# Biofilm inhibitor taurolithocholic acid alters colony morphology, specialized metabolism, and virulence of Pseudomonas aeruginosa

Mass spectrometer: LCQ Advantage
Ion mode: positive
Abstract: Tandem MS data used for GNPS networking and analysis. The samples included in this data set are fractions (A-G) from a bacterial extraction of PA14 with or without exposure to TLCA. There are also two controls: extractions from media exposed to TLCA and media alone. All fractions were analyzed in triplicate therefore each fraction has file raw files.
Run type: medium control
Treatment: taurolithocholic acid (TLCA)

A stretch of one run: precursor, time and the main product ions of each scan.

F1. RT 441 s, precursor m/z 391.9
112.6 : 49
148.9 : 851
166.6 : 383
258.2 : 23
259.5 : 109
260.4 : 593
278.0 : 61
278.7 : 999
279.8 : 54

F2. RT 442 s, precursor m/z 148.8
61.6 : 15
80.4 : 14
86.0 : 6
105.0 : 11
105.9 : 9
106.7 : 22
116.5 : 47
121.7 : 26
130.7 : 120
131.8 : 17
134.4 : 16
148.8 : 999

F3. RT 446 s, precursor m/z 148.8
85.6 : 14
100.7 : 36
103.7 : 20
104.7 : 31
116.6 : 40
120.6 : 15
121.9 : 13
122.8 : 33
129.8 : 30
130.6 : 36
134.4 : 15
148.8 : 999

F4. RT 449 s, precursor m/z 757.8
266.8 : 112
269.0 : 23
280.8 : 51
282.5 : 53
284.5 : 31
297.1 : 34
297.8 : 85
298.5 : 999
325.0 : 52
342.1 : 57
354.7 : 113
358.4 : 180
368.8 : 21
414.7 : 96
428.2 : 66
428.8 : 417
444.6 : 27
502.7 : 577
711.3 : 21

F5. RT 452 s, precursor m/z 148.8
60.7 : 34
116.4 : 58
121.4 : 13
130.6 : 93
134.3 : 41
148.8 : 999

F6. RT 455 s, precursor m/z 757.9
238.5 : 44
266.7 : 73
268.8 : 35
280.9 : 133
282.6 : 163
296.9 : 24
297.9 : 280
298.5 : 999
312.4 : 27
341.1 : 48
342.3 : 38
344.6 : 21
354.8 : 93
358.4 : 512
372.3 : 31
414.7 : 90
428.8 : 552
502.7 : 655
743.1 : 30
757.7 : 65

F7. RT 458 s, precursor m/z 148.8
68.7 : 24
70.7 : 15
72.6 : 10
85.7 : 14
92.6 : 14
100.7 : 14
120.9 : 14
121.6 : 17
128.3 : 17
129.8 : 44
130.7 : 175
132.0 : 37
134.3 : 18
148.8 : 999

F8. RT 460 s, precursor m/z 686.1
295.8 : 28
354.7 : 91
355.8 : 63
356.9 : 117
358.5 : 232
359.5 : 120
360.5 : 171
371.7 : 21
373.0 : 46
428.2 : 61
428.8 : 612
429.7 : 696
430.8 : 999
444.7 : 25
446.6 : 34
667.7 : 39
684.1 : 27
685.8 : 280

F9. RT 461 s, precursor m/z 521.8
297.6 : 95
299.5 : 51
300.5 : 117
333.6 : 87
348.7 : 27
349.8 : 59
351.3 : 105
360.2 : 26
380.9 : 28
381.6 : 22
394.1 : 22
395.5 : 620
409.6 : 999
448.2 : 22
503.2 : 60
504.8 : 48
522.0 : 21

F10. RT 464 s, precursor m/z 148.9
72.8 : 24
89.7 : 26
100.6 : 47
104.7 : 19
116.8 : 11
120.1 : 14
120.9 : 16
130.6 : 77
131.6 : 37
133.6 : 10
134.4 : 18
148.8 : 999

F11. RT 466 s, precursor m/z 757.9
238.7 : 53
266.7 : 63
268.9 : 33
280.8 : 28
282.4 : 31
283.4 : 24
284.7 : 23
297.6 : 45
298.4 : 999
312.5 : 60
340.8 : 20
344.3 : 30
354.7 : 60
356.1 : 37
357.7 : 83
358.5 : 242
414.7 : 48
428.7 : 393
501.2 : 38
502.7 : 855
546.2 : 26
740.7 : 24

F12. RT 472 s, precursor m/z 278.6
86.8 : 165
135.8 : 39
139.0 : 36
142.5 : 29
148.8 : 902
151.1 : 100
152.6 : 26
166.5 : 384
167.8 : 82
190.8 : 112
200.7 : 102
203.4 : 33
204.5 : 999
209.4 : 90
217.3 : 110
232.3 : 81
235.3 : 27
241.9 : 210
245.6 : 24
247.0 : 94
250.8 : 211
259.7 : 367
260.6 : 381
262.0 : 171
271.0 : 236
278.9 : 577

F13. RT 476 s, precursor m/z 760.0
266.7 : 74
268.9 : 49
269.6 : 32
280.8 : 102
281.9 : 20
282.8 : 81
284.2 : 25
296.9 : 21
298.6 : 999
299.6 : 378
300.5 : 231
343.1 : 22
344.4 : 39
345.8 : 30
354.7 : 26
355.8 : 34
358.4 : 217
359.4 : 174
360.5 : 120
369.8 : 21
414.6 : 56
416.7 : 54
428.7 : 326
429.8 : 401
430.7 : 185
445.3 : 61
502.7 : 440
503.7 : 803
504.7 : 462
571.1 : 29
589.1 : 40
741.5 : 102
742.7 : 45
758.1 : 65
759.8 : 82

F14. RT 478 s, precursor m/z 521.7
239.3 : 34
279.7 : 29
283.5 : 70
287.7 : 32
297.6 : 127
299.4 : 59
300.4 : 66
312.7 : 33
331.7 : 24
333.6 : 103
351.0 : 173
351.7 : 47
381.5 : 49
394.4 : 51
395.5 : 999
409.6 : 946
447.9 : 21
462.7 : 53
484.8 : 41
493.9 : 32
505.0 : 55
522.0 : 79

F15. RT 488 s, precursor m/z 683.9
238.4 : 23
354.8 : 124
358.4 : 259
428.7 : 999
444.8 : 33
666.5 : 24
683.9 : 85

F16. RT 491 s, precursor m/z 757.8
237.6 : 22
238.6 : 55
264.8 : 39
266.8 : 144
268.7 : 55
280.9 : 53
282.3 : 145
296.8 : 21
298.5 : 999
342.3 : 25
344.5 : 29
354.5 : 41
358.4 : 244
414.7 : 32
427.8 : 29
428.8 : 423
502.6 : 786
518.3 : 39
643.1 : 26
747.9 : 35
757.9 : 41

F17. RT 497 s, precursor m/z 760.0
266.7 : 46
267.7 : 38
268.6 : 38
280.9 : 79
282.3 : 112
283.4 : 25
297.6 : 23
298.5 : 999
299.5 : 388
300.4 : 153
313.5 : 25
344.5 : 25
354.8 : 25
355.8 : 37
356.7 : 25
358.5 : 119
359.4 : 60
360.3 : 44
415.8 : 41
416.9 : 46
428.7 : 210
429.8 : 256
430.7 : 174
461.0 : 21
502.8 : 343
503.8 : 537
504.8 : 257
520.8 : 21
522.4 : 25
741.5 : 78
759.8 : 66

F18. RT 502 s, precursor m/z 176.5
60.6 : 58
87.9 : 32
88.6 : 999
134.9 : 23
146.7 : 54
148.7 : 63
157.8 : 37
158.6 : 119
159.7 : 33
176.8 : 210

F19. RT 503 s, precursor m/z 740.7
251.4 : 539
512.3 : 240
538.1 : 708
667.5 : 999
699.0 : 147
723.3 : 304
724.3 : 110
739.0 : 307
740.4 : 330

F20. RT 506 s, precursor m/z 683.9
224.7 : 25
284.6 : 45
354.7 : 160
357.3 : 24
358.4 : 339
428.7 : 999
444.7 : 39
683.9 : 77

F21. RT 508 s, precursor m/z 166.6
95.1 : 42
110.9 : 39
119.8 : 559
120.7 : 205
138.7 : 85
147.8 : 86
148.7 : 377
166.9 : 999

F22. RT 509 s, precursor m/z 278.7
79.5 : 41
123.8 : 69
136.9 : 38
149.0 : 434
162.8 : 46
166.7 : 280
189.9 : 37
200.5 : 45
202.5 : 56
203.8 : 286
204.5 : 999
206.8 : 49
207.4 : 22
208.3 : 93
216.8 : 70
220.6 : 118
221.6 : 24
224.4 : 51
231.6 : 91
234.8 : 124
237.4 : 56
241.7 : 23
249.7 : 30
250.5 : 29
259.8 : 98
260.7 : 79
264.2 : 57
278.9 : 476

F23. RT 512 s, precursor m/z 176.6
60.5 : 83
87.8 : 32
88.6 : 999
148.8 : 71
157.4 : 26
158.6 : 105
176.8 : 146

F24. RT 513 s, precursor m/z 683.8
298.5 : 47
354.7 : 127
358.5 : 303
428.7 : 999
444.6 : 29
650.4 : 22
683.8 : 28

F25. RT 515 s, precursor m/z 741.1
398.5 : 359
529.2 : 188
553.9 : 79
684.5 : 255
695.5 : 381
709.1 : 124
741.1 : 999

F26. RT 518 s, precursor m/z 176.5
60.7 : 103
87.6 : 23
88.6 : 999
148.9 : 28
158.8 : 97
176.9 : 141

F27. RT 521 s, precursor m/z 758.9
239.8 : 21
266.8 : 27
280.7 : 160
282.4 : 103
284.6 : 29
296.8 : 23
297.8 : 151
298.6 : 771
299.5 : 148
313.5 : 30
324.8 : 29
354.6 : 52
358.4 : 308
359.4 : 104
415.8 : 41
428.1 : 24
428.8 : 424
429.9 : 140
502.7 : 999
503.8 : 287
518.7 : 37
520.2 : 22
611.9 : 29
740.5 : 29

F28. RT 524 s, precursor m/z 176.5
60.4 : 28
88.6 : 999
148.8 : 114
158.5 : 128

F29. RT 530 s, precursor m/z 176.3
88.5 : 999
90.6 : 203
130.9 : 93
140.6 : 37
143.6 : 132
148.6 : 530
157.8 : 585
158.8 : 325
159.4 : 258
160.6 : 206
162.0 : 211

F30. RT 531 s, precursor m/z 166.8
104.8 : 66
106.6 : 40
120.0 : 102
120.6 : 26
122.7 : 27
124.8 : 47
132.5 : 31
138.8 : 64
148.8 : 367
152.7 : 22
166.9 : 999

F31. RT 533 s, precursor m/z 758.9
238.5 : 32
265.0 : 21
266.8 : 77
280.9 : 69
282.4 : 52
284.7 : 22
296.4 : 23
297.9 : 126
298.5 : 999
299.5 : 249
313.4 : 29
354.7 : 49
355.7 : 29
357.0 : 29
357.7 : 26
358.5 : 188
359.5 : 26
372.0 : 21
414.7 : 55
428.8 : 421
429.9 : 107
444.8 : 55
501.9 : 24
502.7 : 975
503.7 : 320
518.7 : 43
519.6 : 29
740.4 : 62
741.6 : 97
758.9 : 34

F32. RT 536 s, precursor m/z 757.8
264.8 : 81
266.8 : 33
280.6 : 60
281.9 : 43
282.6 : 22
284.2 : 45
294.8 : 27
297.7 : 164
298.5 : 999
312.6 : 59
354.7 : 44
357.2 : 20
358.5 : 183
414.9 : 102
428.0 : 24
428.8 : 517
472.0 : 31
502.6 : 538
740.6 : 41
758.0 : 51

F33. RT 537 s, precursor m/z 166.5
74.6 : 96
104.7 : 64
106.7 : 78
119.9 : 862
120.9 : 239
138.6 : 136
148.7 : 455
149.7 : 81
158.9 : 96
166.8 : 999

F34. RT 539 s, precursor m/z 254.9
84.1 : 36
106.6 : 74
120.9 : 65
121.7 : 111
125.6 : 54
128.6 : 124
141.9 : 48
166.8 : 57
167.7 : 109
174.4 : 54
177.0 : 324
180.4 : 140
182.9 : 70
183.8 : 72
184.6 : 182
190.8 : 24
196.7 : 139
198.9 : 46
201.6 : 106
208.8 : 180
212.8 : 50
218.9 : 221
224.7 : 145
236.2 : 468
236.8 : 703
237.6 : 42
238.9 : 72
242.6 : 80
244.5 : 72
254.8 : 999

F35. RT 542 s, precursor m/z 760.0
265.7 : 28
266.7 : 111
268.9 : 62
280.9 : 84
282.4 : 137
283.4 : 83
285.7 : 44
296.0 : 42
298.5 : 999
299.5 : 409
300.5 : 265
324.7 : 52
327.1 : 36
342.1 : 65
343.8 : 29
354.6 : 82
355.7 : 48
357.0 : 67
358.4 : 181
359.7 : 121
360.5 : 70
414.7 : 79
416.8 : 67
428.7 : 264
429.7 : 297
430.6 : 160
446.9 : 33
502.2 : 84
502.8 : 464
503.8 : 668
504.8 : 279
696.9 : 24
741.4 : 107
742.7 : 29
758.0 : 35
759.8 : 55

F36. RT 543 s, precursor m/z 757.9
238.3 : 22
266.7 : 130
280.9 : 60
282.5 : 88
297.5 : 92
298.4 : 970
341.0 : 23
344.4 : 44
354.7 : 88
357.1 : 55
358.4 : 160
414.8 : 83
428.8 : 427
501.8 : 29
502.6 : 999
757.7 : 31

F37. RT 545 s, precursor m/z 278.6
97.0 : 22
115.8 : 35
123.0 : 101
146.7 : 150
148.9 : 294
154.6 : 43
158.9 : 132
166.0 : 137
166.7 : 380
167.7 : 29
189.8 : 72
190.5 : 30
193.6 : 47
198.7 : 55
203.6 : 250
204.6 : 999
207.2 : 174
208.0 : 49
219.7 : 91
220.6 : 44
222.9 : 73
224.0 : 45
225.3 : 79
233.5 : 38
240.8 : 68
242.1 : 56
242.8 : 76
245.6 : 41
249.3 : 118
250.6 : 82
259.1 : 21
259.8 : 135
263.7 : 33
278.8 : 411

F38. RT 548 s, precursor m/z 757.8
264.7 : 21
266.7 : 84
281.1 : 56
282.7 : 113
285.0 : 25
295.6 : 21
297.6 : 78
298.5 : 999
344.6 : 39
354.8 : 68
358.3 : 234
414.7 : 66
428.7 : 401
446.4 : 26
501.9 : 22
502.7 : 543
740.8 : 24
757.6 : 110

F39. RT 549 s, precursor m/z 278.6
142.8 : 20
146.7 : 45
147.8 : 26
148.9 : 427
166.6 : 177
177.1 : 107
188.3 : 68
189.5 : 110
190.5 : 124
200.2 : 128
203.3 : 139
204.6 : 999
205.8 : 61
206.8 : 288
207.5 : 109
208.2 : 163
209.7 : 50
213.2 : 59
217.6 : 138
221.0 : 47
221.7 : 69
235.9 : 44
238.5 : 93
242.3 : 200
249.6 : 100
260.6 : 206
263.8 : 133
278.7 : 263

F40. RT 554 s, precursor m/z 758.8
266.9 : 39
280.9 : 112
282.2 : 27
282.8 : 27
295.9 : 25
297.6 : 105
298.5 : 980
299.4 : 118
312.4 : 44
354.8 : 62
357.5 : 30
358.5 : 205
359.5 : 27
370.7 : 21
414.9 : 20
428.8 : 614
429.8 : 80
502.1 : 30
502.7 : 999
503.7 : 154
518.7 : 69
726.7 : 28
736.0 : 48
740.4 : 116
757.1 : 62
758.8 : 23
